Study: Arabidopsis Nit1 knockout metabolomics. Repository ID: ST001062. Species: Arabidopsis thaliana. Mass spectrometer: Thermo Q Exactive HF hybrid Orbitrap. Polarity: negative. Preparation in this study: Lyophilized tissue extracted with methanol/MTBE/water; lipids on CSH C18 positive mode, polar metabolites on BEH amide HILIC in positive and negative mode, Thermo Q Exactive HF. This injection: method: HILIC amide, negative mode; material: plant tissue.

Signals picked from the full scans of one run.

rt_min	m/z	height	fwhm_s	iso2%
10.28	174.320	3.1e5	2	-
10.28	175.593	2.9e5	4	-
10.28	222.899	3.7e5	5	-
10.28	305.015	2.2e5	4	-
10.32	174.912	9.6e5	2	-
10.33	173.926	4.2e5	17	-
10.34	100.932	4.7e5	19	-
10.34	175.000	3.6e5	5	-
10.34	129.935	3.7e5	7	-
10.34	112.984	3.3e5	9	-
10.36	206.972	8.3e5	14	-
10.40	133.013	3.5e5	12	-
10.40	225.897	2.7e5	13	-
10.41	322.917	9.8e5	20	13
10.41	338.895	8.3e5	31	-
10.41	175.968	4.3e5	20	14
10.41	207.918	3.8e5	15	-
10.41	289.949	2.4e5	13	-
10.42	112.984	3.9e5	5	-
10.48	132.867	2.5e5	7	-
10.52	306.940	3.0e5	21	-
10.55	153.899	3.9e5	29	-
10.56	199.886	3.5e5	29	-
10.59	146.961	6.1e5	5	-
10.61	101.023	3.4e5	3	-
10.63	192.958	1.3e6	24	-
10.63	197.889	1.0e6	30	-
10.63	133.013	3.3e5	8	-
10.66	132.867	3.1e5	8	-
10.70	170.833	5.8e5	23	-
10.70	160.841	4.8e5	25	-
10.70	162.838	4.4e5	28	-
10.70	168.836	3.9e5	22	-
10.70	141.867	3.8e5	11	-
10.70	132.867	3.1e5	3	-
10.70	172.829	3.1e5	23	46
10.70	229.919	2.3e5	24	-
10.83	133.013	3.8e5	9	-
10.83	197.852	1.3e6	70	-
10.83	191.855	3.8e5	144	-
10.83	201.847	2.7e5	64	-
10.84	132.867	3.1e5	8	-
10.84	146.960	2.5e5	2	-
10.85	141.867	4.0e5	10	-
10.86	133.013	3.8e5	4	-
10.86	213.883	3.5e5	40	-
10.86	143.864	2.4e5	30	-
10.93	101.023	3.9e5	13	-
10.93	180.918	2.7e5	37	-
10.94	224.909	1.6e6	44	-
10.95	133.013	5.3e5	5	-
10.99	191.019	2.3e6	128	-
10.99	146.938	4.7e5	32	-
10.99	103.919	2.2e5	3	-
11.05	141.867	3.7e5	9	-
11.07	189.858	2.3e6	150	-
11.07	185.865	2.5e5	148	-
11.08	195.855	9.9e5	68	-
11.08	199.849	5.9e5	68	-
11.08	112.985	4.9e5	2	-
11.08	103.919	2.9e5	4	-
11.10	133.013	4.2e5	3	-
11.15	133.013	4.0e5	6	-
11.19	101.023	3.9e5	13	-
11.21	112.985	5.1e5	2	-
11.23	116.927	2.3e5	8	-
11.27	101.023	3.7e5	5	-
11.30	133.013	4.3e5	9	-
11.31	222.874	6.4e5	71	-
11.31	103.919	3.3e5	12	-
11.31	226.869	2.8e5	73	-
11.31	289.937	2.7e5	56	-
11.36	101.023	4.4e5	8	-
11.38	112.985	5.0e5	2	-
11.39	133.013	3.9e5	3	-
11.43	133.013	3.7e5	4	-
11.46	190.928	7.1e5	94	-
11.46	112.984	6.4e5	23	-
11.46	224.871	5.6e5	68	-
11.51	101.023	3.8e5	4	-
11.55	133.013	3.7e5	8	-
11.55	146.938	6.0e5	73	-
11.56	132.867	2.9e5	5	-
11.62	206.972	4.9e5	34	-
11.62	116.927	2.7e5	29	-
11.63	178.977	6.3e5	41	-
11.63	133.013	3.8e5	2	-
11.63	152.978	2.4e5	34	-
11.64	180.973	9.1e5	36	-
11.74	154.973	3.0e5	33	-
11.75	101.023	3.3e5	3	-
11.75	168.886	1.9e6	58	-
11.75	213.916	3.6e5	87	-
11.78	112.985	4.7e5	3	-
11.78	133.013	4.2e5	9	-
11.78	116.927	2.6e5	25	-
11.79	242.899	4.9e5	91	-
11.79	101.023	4.1e5	6	-
11.80	132.867	2.8e5	15	-
11.83	249.849	2.2e5	58	-
